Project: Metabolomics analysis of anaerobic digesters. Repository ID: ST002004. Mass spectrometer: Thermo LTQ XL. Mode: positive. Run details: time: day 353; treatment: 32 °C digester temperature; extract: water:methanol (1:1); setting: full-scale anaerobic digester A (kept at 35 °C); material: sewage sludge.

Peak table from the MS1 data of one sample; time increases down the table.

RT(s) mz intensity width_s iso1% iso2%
1239 364.091 2.2e4 40 - -
1239 268.097 2.1e4 9 - -
1239 114.892 9.7e3 20 - -
1240 183.047 1.3e4 14 - -
1241 286.119 2.3e4 23 - -
1242 64.015 3.7e5 5 - -
1242 164.103 2.5e4 13 - -
1243 306.263 9.0e3 14 - -
1244 398.002 9.0e3 18 - -
1245 287.116 1.2e5 179 - -
1245 268.097 2.2e4 9 - -
1245 105.042 1.3e4 32 - -
1246 165.109 2.4e5 6 - -
1246 81.987 2.5e4 10 - -
1246 178.125 2.4e4 18 - -
1246 268.103 1.4e4 32 - -
1247 146.094 1.9e4 7 - -
1247 372.347 8.6e3 14 - -
1247 194.605 7.7e3 50 - -
1248 325.073 1.8e4 74 - -
1249 98.975 1.0e4 13 - -
1250 166.112 1.5e4 28 - -
1250 165.107 1.5e4 32 - -
1251 212.086 9.5e3 15 - -
1252 64.015 3.7e5 7 - -
1252 164.106 7.2e4 12 - -
1252 104.992 1.5e4 14 - -
1253 118.086 3.8e4 30 - -
1253 286.105 1.7e4 21 - -
1253 183.047 9.6e3 10 - -
1253 138.938 9.3e3 22 - -
1253 267.172 8.5e3 18 - -
1253 411.321 8.0e3 21 - -
1254 164.113 4.7e4 6 - -
1255 200.026 1.2e4 23 - -
1256 83.060 9.7e3 75 - -
1257 59.061 2.5e4 9 - -
1257 96.921 1.1e4 17 - -
1257 123.089 8.0e3 11 - -
1257 155.154 7.9e3 22 - -
1259 81.987 2.9e4 31 - -
1259 391.284 1.0e4 13 - -
1260 60.057 1.1e4 36 - -
1260 207.158 9.7e3 9 - -
1261 64.015 3.9e5 4 - -
1261 146.093 2.8e4 6 - -
1261 200.020 9.4e3 4 - -
1261 328.321 8.9e3 26 - -
1261 74.096 9.6e4 71 - -
1261 286.119 2.2e4 14 - -
1262 140.001 1.6e5 58 4 -
1262 286.107 1.8e4 26 - -
1263 164.114 6.4e4 9 - -
1263 164.122 1.0e4 12 - -
1263 218.996 7.7e3 18 - -
1264 59.061 2.5e4 12 - -
1265 59.059 2.2e4 9 - -
1265 455.347 1.4e4 43 - -
1265 104.107 9.3e3 20 - -
1266 64.015 4.0e5 7 - -
1266 165.109 2.9e5 21 - -
1266 59.061 1.2e4 6 - -
1266 237.978 9.7e3 10 - -
1266 261.130 9.4e3 8 - -
1266 356.352 8.1e3 6 - -
1267 112.896 2.2e4 4 - -
1267 114.091 1.4e4 33 - -
1267 204.015 8.0e3 11 - -
1268 158.985 9.8e3 23 - -
1270 56.049 8.0e3 4 - -
1270 64.015 4.0e5 4 - -
1270 268.102 1.4e4 14 - -
1270 164.097 1.1e4 23 - -
1271 326.067 2.2e4 4 - -
1271 183.047 9.6e3 19 - -
1271 338.967 8.2e3 7 - -
1271 207.159 7.8e3 5 - -
1273 117.113 1.1e4 13 - -
1274 286.121 1.5e4 22 - -
1275 120.966 2.6e4 8 - -
1276 64.015 3.5e5 6 - -
1276 146.094 1.6e4 9 - -
1276 261.130 8.8e3 9 - -
1277 165.109 2.8e5 10 - -
1278 268.097 2.1e4 12 23 -
1278 104.992 1.0e4 18 - -
1279 164.079 1.7e4 40 - -
1279 164.140 1.7e4 40 - -
1279 463.305 1.3e4 6 46 -
1279 61.047 9.5e3 15 - -
1279 114.892 9.5e3 14 - -
1279 64.015 3.4e5 4 - -
1279 81.044 9.8e3 27 - -
1280 165.106 2.1e4 20 - -
1280 166.114 1.8e4 28 - -
1280 69.044 7.6e3 9 - -
1281 164.106 8.7e4 3 - -
1281 118.086 2.8e4 7 - -
1281 150.094 1.3e4 10 - -
1283 164.116 2.5e4 14 - -
